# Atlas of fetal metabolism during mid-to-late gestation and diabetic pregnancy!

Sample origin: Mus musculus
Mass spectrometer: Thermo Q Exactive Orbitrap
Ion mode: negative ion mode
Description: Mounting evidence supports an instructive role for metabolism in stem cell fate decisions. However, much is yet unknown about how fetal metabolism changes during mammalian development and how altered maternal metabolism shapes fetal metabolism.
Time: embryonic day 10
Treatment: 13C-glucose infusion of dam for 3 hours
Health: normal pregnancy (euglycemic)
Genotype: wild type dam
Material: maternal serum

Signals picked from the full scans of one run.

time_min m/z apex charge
23.38 186.9320 1.4e4 -
23.38 272.8822 1.3e4 -
23.38 313.9296 1.1e4 -
23.38 432.8969 1.0e4 -
23.44 183.0287 9.3e4 -
23.44 338.8938 1.3e4 -
23.44 510.8736 1.2e4 -
23.44 357.8826 9.8e3 -
23.49 182.9871 1.0e5 -
23.49 411.0881 6.8e4 -
23.49 114.9347 5.0e4 -
23.49 414.8740 1.3e4 -
23.56 158.9101 2.0e4 -
23.56 160.9100 1.9e4 -
23.56 376.8893 9.6e3 -
23.62 184.9518 3.1e4 -
23.62 116.9328 2.7e4 -
23.62 126.9034 1.3e4 -
23.62 518.8472 1.0e4 -
23.68 94.9692 2.8e4 -
23.68 337.8968 1.9e4 -
23.74 182.9783 3.0e4 -
23.80 184.9366 3.2e4 -
23.80 182.9982 3.0e4 -
23.80 335.9007 2.2e4 -
23.86 336.8971 8.1e4 -
23.86 344.0043 3.6e4 -
23.86 171.4975 2.3e4 2
23.86 79.9554 2.1e4 -
23.86 166.0603 1.2e4 -
23.92 94.9889 2.7e4 -
24.04 135.9435 3.6e5 1
24.04 182.9547 1.0e5 -
24.04 183.0275 9.6e4 -
24.04 184.9324 3.9e4 -
24.04 184.9851 3.7e4 -
24.04 185.0262 3.1e4 -
24.04 95.0035 2.3e4 -
24.04 94.9760 1.6e4 -
24.04 166.1096 1.5e4 -
24.04 458.8807 9.7e3 -
24.10 182.9341 1.1e5 -
24.10 182.9871 9.6e4 -
24.10 343.9933 9.4e4 1
24.10 94.9914 7.9e4 -
24.10 167.0522 1.8e4 -
24.22 137.9389 1.3e5 -
24.22 182.9957 3.2e4 -
24.22 184.9517 3.1e4 -
24.22 139.9365 2.2e4 -
24.22 94.9541 1.9e4 -
24.28 182.9406 1.8e4 -
24.28 439.8738 1.2e4 -
24.28 184.9936 1.1e4 -
24.28 142.9945 1.1e4 -
24.28 187.1323 1.0e4 -
24.34 182.8952 9.0e4 -
24.34 380.9040 3.5e4 1
24.34 182.9786 2.9e4 -
24.34 440.8705 2.5e4 -
24.34 79.9554 2.1e4 -
24.34 396.0239 1.8e4 -
24.40 94.9822 1.6e4 -
24.46 183.0300 7.6e4 -
24.46 184.8944 2.8e4 -
24.46 95.0043 1.6e4 -
24.46 166.0312 1.4e4 -
24.46 185.0554 1.1e4 -
24.52 301.9304 1.7e4 -
24.52 540.8293 1.0e4 -
24.58 106.0394 5.8e4 -
24.58 182.9296 4.6e4 -
24.58 184.9873 4.0e4 -
24.58 166.0762 2.0e4 -
24.64 184.9954 1.1e4 -
24.70 184.9513 3.4e4 -
24.70 184.9527 2.8e4 -
24.70 94.9687 2.4e4 -
24.76 185.0282 2.5e4 -
24.76 379.9074 1.9e4 -
24.76 320.9374 9.6e3 -
24.83 123.0435 1.0e4 -
24.94 167.0522 1.9e4 -
24.94 94.9822 1.5e4 -
25.00 182.8973 1.3e5 -
25.00 184.8928 4.0e4 -
25.00 94.9546 2.3e4 -
25.00 165.9960 2.1e4 -
25.00 83.0235 1.3e4 -
25.00 480.8627 1.2e4 -
25.06 182.9366 1.2e5 -
25.06 424.9110 1.3e4 -
25.19 169.0857 1.9e4 -
25.19 462.8528 1.0e4 -
25.24 183.0274 9.3e4 -
25.24 182.8949 5.0e4 -
25.24 166.1092 1.6e4 -
25.24 182.9832 1.4e4 -
25.30 182.9813 2.5e4 -
25.30 94.9693 2.3e4 -
